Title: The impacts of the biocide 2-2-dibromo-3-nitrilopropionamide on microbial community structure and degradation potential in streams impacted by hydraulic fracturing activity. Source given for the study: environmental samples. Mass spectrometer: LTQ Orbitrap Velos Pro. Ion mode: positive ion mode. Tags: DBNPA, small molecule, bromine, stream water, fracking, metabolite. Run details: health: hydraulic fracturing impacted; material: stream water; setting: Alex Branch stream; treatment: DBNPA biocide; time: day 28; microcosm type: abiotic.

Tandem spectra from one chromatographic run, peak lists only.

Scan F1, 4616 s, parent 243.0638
154.004	39
169.027	490
187.038	723
197.033	391
197.058	793
215.069	80
224.994	38
225.065	999
225.978	41
234.061	22

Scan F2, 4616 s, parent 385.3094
202.050	118
203.051	22
245.059	150
252.900	22
277.004	50
300.910	24
322.033	46
334.728	40
341.064	43
350.066	113
357.059	84
357.087	67
357.888	46
367.093	475
367.336	501
368.077	999
369.060	34
372.074	209

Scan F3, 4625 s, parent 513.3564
168.060	34
175.118	43
190.202	38
216.985	45
250.879	40
442.535	41
447.808	32
468.301	999
476.028	42
492.843	36
495.085	326
495.356	47
497.116	150

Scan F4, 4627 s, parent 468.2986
135.049	35
135.819	37
154.812	39
185.997	33
208.167	31
320.903	32
337.212	61
368.083	34
369.238	32
410.151	44
423.273	70
423.330	181
436.000	36
440.124	999
449.349	67
450.026	57
450.075	105
450.315	138
450.351	56
459.077	36
459.119	76
466.398	32

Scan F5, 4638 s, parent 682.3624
436.337	39
437.339	58
438.343	52
565.405	30
637.306	75
638.309	825
646.501	26
662.504	47
664.510	999
665.512	130

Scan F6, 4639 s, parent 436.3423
182.154	20
209.165	216
210.149	163
210.168	54
211.152	42
226.191	480
227.195	156
228.159	33
309.253	27
326.280	29
335.244	53
336.228	999
337.232	552
417.322	309
418.326	247
436.336	167

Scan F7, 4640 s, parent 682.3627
436.337	50
437.340	48
581.244	60
637.306	999
663.508	463
664.510	98

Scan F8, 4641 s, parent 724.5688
275.829	21
279.312	22
284.198	21
297.987	23
299.116	23
384.259	22
406.373	23
505.104	111
506.107	294
523.113	445
524.117	999
533.054	22
580.730	24
642.225	24
642.495	69
664.515	25
674.507	20
683.276	26
706.203	62
713.476	22
719.992	26

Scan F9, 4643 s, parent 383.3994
159.117	64
163.851	55
175.003	103
235.773	60
242.175	110
243.064	584
253.195	107
271.206	94
275.005	119
283.240	59
299.208	65
304.026	113
349.274	54
351.070	336
355.072	90
355.891	122
356.056	965
365.086	202
365.320	999
366.061	198
374.290	304
380.710	56

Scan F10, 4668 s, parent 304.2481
175.002	88
191.029	82
204.044	401
205.048	54
220.039	575
221.043	51
232.039	999
233.043	189
248.034	350
249.038	69
275.045	76
276.029	900
276.049	370
277.032	100
294.040	38

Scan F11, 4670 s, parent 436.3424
182.154	22
209.165	243
210.149	192
210.168	80
211.152	58
226.191	535
227.195	239
228.160	42
309.253	26
325.296	22
326.281	40
335.245	36
336.228	999
337.232	785
391.062	61
417.322	292
418.040	29
418.109	52
418.326	333
436.336	135

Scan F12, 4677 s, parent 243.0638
154.003	30
169.027	526
187.038	728
197.033	408
197.058	792
215.069	85
225.065	999
225.977	25

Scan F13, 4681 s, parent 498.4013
128.904	65
130.987	67
132.963	56
180.227	64
196.252	58
204.778	61
210.904	57
239.923	54
248.308	58
260.028	52
310.291	71
321.119	59
390.060	999
423.772	68
435.349	85
438.431	255
453.071	576
453.170	61
453.344	198
480.119	282
480.986	72
481.101	139

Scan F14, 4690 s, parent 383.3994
199.060	54
240.123	47
243.064	628
273.999	52
275.006	57
277.004	62
284.888	52
315.227	54
336.217	71
338.202	54
351.069	235
355.070	88
356.056	366
364.854	72
365.015	100
365.086	129
365.249	110
365.320	388
365.999	999
366.060	53
374.291	219
374.793	74

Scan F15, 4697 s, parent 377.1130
303.039	25
321.051	101
331.071	195
349.082	999
377.113	543

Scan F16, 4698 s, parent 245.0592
147.043	45
171.022	512
176.962	23
189.033	756
199.029	416
199.054	887
199.962	112
200.883	28
209.165	72
211.029	24
217.064	96
227.060	999
227.175	31

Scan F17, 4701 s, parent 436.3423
182.154	20
209.165	222
210.149	220
210.168	99
211.152	91
226.192	538
227.195	319
228.159	30
309.254	22
310.257	25
326.280	30
335.244	57
336.228	874
337.232	999
391.062	131
391.342	46
417.322	229
418.109	101
418.326	390
436.336	81

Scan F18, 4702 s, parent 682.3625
435.334	22
436.337	52
437.340	58
581.243	53
637.306	999
663.508	640
664.511	116

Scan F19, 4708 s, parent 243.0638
154.004	39
169.027	526
187.038	756
197.033	404
197.058	814
215.069	92
225.065	999

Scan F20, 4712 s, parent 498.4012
147.178	48
148.120	46
158.929	51
261.946	43
313.023	45
316.109	42
329.849	44
335.221	56
390.060	999
391.063	129
430.869	65
438.431	130
453.071	631
453.342	136
454.056	66
454.077	43
480.120	222
481.103	188
481.360	43

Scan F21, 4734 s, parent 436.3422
209.165	252
210.149	205
210.168	102
211.152	86
226.191	553
227.195	305
228.159	44
310.256	26
325.296	23
326.280	45
327.283	21
335.243	37
336.228	921
337.232	999
391.062	158
391.281	27
391.341	115
417.322	233
418.108	139
418.326	432

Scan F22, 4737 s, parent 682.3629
337.232	20
435.333	27
436.337	75
437.340	94
637.306	543
645.497	29
661.501	25
663.508	999
664.510	173

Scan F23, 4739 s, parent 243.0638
154.004	28
169.027	527
187.038	759
197.033	410
197.058	852
215.069	95
225.065	999

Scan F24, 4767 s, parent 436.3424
209.165	175
210.149	169
210.168	119
211.152	90
226.191	383
227.195	271
228.159	34
310.257	22
326.280	21
336.228	607
337.232	999
391.062	114
391.342	111
417.323	118
418.109	132
418.326	411
419.110	23
436.336	74

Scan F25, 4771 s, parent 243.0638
154.004	35
169.027	478
187.038	757
197.033	403
197.058	793
215.069	93
224.994	22
225.065	999
225.978	27

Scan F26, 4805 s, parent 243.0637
154.004	37
169.027	490
187.038	710
197.033	451
197.058	785
215.069	74
224.994	33
225.065	999
225.977	57

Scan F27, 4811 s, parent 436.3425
209.165	151
210.149	146
210.168	92
211.152	62
226.191	372
227.195	282
228.160	20
309.255	22
310.258	23
326.280	34
336.228	548
337.232	999
391.063	62
391.340	22
417.323	80
418.109	58
418.326	416
436.336	58

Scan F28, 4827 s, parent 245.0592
145.027	29
147.043	224
155.999	41
171.022	482
189.033	738
197.946	23
199.029	384
199.054	799
199.962	483
209.165	56
217.064	91
217.972	48
226.989	85
227.060	999
227.176	32
227.973	132
240.968	43

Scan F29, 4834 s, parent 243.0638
154.004	47
169.027	531
187.038	795
197.033	415
197.058	814
201.957	22
215.069	87
224.993	143
225.065	999
225.977	206
238.973	46

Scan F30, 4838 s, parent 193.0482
92.975	28
118.991	133
119.975	26
121.007	109
147.022	232
149.038	57
165.033	105
176.046	47
177.044	999

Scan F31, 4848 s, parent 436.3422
182.154	25
209.165	205
210.149	171
210.168	108
211.152	99
226.192	546
227.195	252
228.159	26
325.296	28
326.280	31
335.246	23
336.228	851
337.232	999
417.322	215
418.108	22
418.326	410
436.336	87

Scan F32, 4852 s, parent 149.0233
69.102	65
84.864	61
84.997	56
92.976	235
94.059	68
107.986	73
116.975	74
117.983	103
118.991	999
119.996	79
123.020	68
124.889	68
135.993	160
142.990	88
145.007	157

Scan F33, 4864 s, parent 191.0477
90.980	32
116.996	138
117.980	25
119.011	120
129.959	54
144.982	31
145.027	213
145.990	284
147.043	62
163.038	123
175.049	999

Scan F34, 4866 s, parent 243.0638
154.004	32
169.027	500
187.038	719
196.954	41
197.033	427
197.058	822
197.962	35
215.069	87
224.993	155
225.065	999
225.977	224
238.973	59

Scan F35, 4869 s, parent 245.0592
145.027	39
147.043	311
171.022	440
189.033	664
197.946	36
199.029	368
199.054	738
199.962	731
209.165	89
217.064	77
217.972	50
226.989	160
227.060	999
227.175	48
227.973	227
240.968	58

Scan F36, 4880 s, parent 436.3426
208.854	21
209.165	154
210.149	166
210.168	117
211.152	78
226.191	335
227.195	289
228.160	21
229.162	27
336.228	428
337.232	999
391.285	95
417.322	52
418.326	405
436.336	76

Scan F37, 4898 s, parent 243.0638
154.004	30
169.027	480
181.930	22
187.038	718
196.954	73
197.033	419
197.058	813
197.961	55
215.069	88
224.993	178
225.064	999
225.977	264
238.973	64
240.988	22

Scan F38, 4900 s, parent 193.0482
92.976	34
118.991	147
119.975	24
121.007	112
138.075	20
143.077	22
147.023	292
149.038	48
165.033	149
175.919	72
176.045	66
177.044	999
185.775	21
186.216	23

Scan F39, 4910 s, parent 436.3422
111.063	20
209.165	126
210.149	148
210.168	82
211.153	50
226.191	367
227.195	206
228.160	46
234.184	23
238.024	20
322.916	26
324.911	29
335.243	29
336.228	519
337.232	999
389.189	21
389.852	35
391.285	92
407.855	20
417.323	113
418.326	390
436.337	63

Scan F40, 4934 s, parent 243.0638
154.004	27
169.027	511
181.930	31
187.038	733
196.954	151
197.033	427
197.058	817
197.962	66
198.969	22
201.957	22
215.069	90
224.994	178
225.065	999
225.977	283
227.936	45
238.973	71
240.988	33

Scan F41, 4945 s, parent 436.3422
126.139	33
142.815	34
149.178	27
209.165	144
210.150	145
210.168	94
211.152	48
226.191	321
227.195	294
238.802	28
317.308	32
326.946	32
336.228	447
337.232	999
337.972	46
350.380	36
375.836	43
389.853	42
391.284	345
407.971	29
418.326	391
436.337	67

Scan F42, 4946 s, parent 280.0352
77.918	59
120.024	145
120.157	57
122.884	67
175.209	70
179.786	65
187.224	72
196.136	58
199.783	66
209.173	67
218.868	166
234.912	999
238.965	96
251.914	178
252.922	338
261.911	97
265.020	88
267.813	67

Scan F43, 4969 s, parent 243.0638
154.003	34
169.027	507
181.930	82
187.038	730
196.954	316
197.033	446
197.058	817
197.961	170
198.970	36
214.964	38
215.069	87
224.993	217
225.065	999
225.977	268
227.936	69
238.972	66

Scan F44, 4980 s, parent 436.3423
182.091	42
209.165	93
210.149	94
210.168	86
211.152	93
226.191	263
227.195	289
250.836	36
251.049	45
253.232	43
279.891	40
304.027	45
304.330	38
324.915	47
336.228	384
337.232	913
354.877	43
357.386	51
375.838	57
390.813	49
391.285	999
418.326	472

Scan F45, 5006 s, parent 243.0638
120.024	35
154.004	49
163.053	21
169.027	467
181.930	132
187.038	689
196.954	481
197.033	435
197.058	761
197.952	20
197.961	151
198.969	36
214.964	60
215.069	80
215.081	35
223.961	25
224.993	210
225.064	999
225.977	297
227.935	133
238.973	84

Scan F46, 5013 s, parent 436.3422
145.918	64
173.216	65
177.852	61
179.213	62
180.858	61
209.165	99
210.150	91
210.168	124
226.191	198
227.195	215
233.943	67
312.700	60
322.915	110
324.719	63
324.911	92
336.228	285
336.246	70
337.232	999
337.971	97
391.284	693
418.326	472
418.679	69

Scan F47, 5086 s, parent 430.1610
117.995	71
120.024	89
136.047	61
137.887	60
172.959	58
179.842	50
189.214	63
208.953	154
221.928	60
223.759	65
259.989	74
280.055	68
310.951	61
314.848	60
318.922	510
320.919	999
331.796	128
355.363	57
384.767	94
385.103	622
413.077	146

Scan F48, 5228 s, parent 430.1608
161.815	49
179.227	44
188.224	48
199.784	53
208.953	214
219.242	52
227.869	53
233.215	57
238.079	46
255.782	53
294.954	49
318.922	590
320.919	999
331.796	103
342.017	102
385.103	580
406.188	49
407.156	45
413.917	60
415.465	54
423.982	58

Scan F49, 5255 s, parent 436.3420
157.827	55
180.101	49
226.191	97
227.196	135
306.266	66
310.936	64
320.783	58
322.916	103
324.915	78
327.873	54
337.232	339
375.836	79
384.771	63
389.851	77
391.284	999
392.844	74
417.868	59
417.917	92
418.325	105
418.915	85
428.099	57

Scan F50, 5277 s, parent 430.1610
120.023	62
121.944	42
148.051	47
184.157	38
208.953	171
210.951	62
241.122	43
318.922	414
320.919	999
331.796	138
341.018	64
342.018	164
345.158	47
368.073	54
384.767	58
385.103	840
408.177	48
413.077	143

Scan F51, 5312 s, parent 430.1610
117.996	39
120.959	36
208.954	174
210.950	96
226.117	32
254.066	30
255.119	43
260.099	37
275.307	44
277.924	36
286.180	35
318.922	480
319.925	81
320.919	999
321.901	42
331.797	55
342.017	239
348.295	41
349.674	41
385.103	689
391.138	45
426.190	38

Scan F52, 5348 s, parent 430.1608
148.015	41
168.101	43
208.954	203
209.153	43
210.951	67
220.743	47
224.745	35
287.303	43
318.922	519
319.925	101
320.919	999
329.137	39
331.796	96
341.020	83
342.017	137
360.029	48
368.076	53
384.764	67
385.103	728
395.022	39
413.077	123
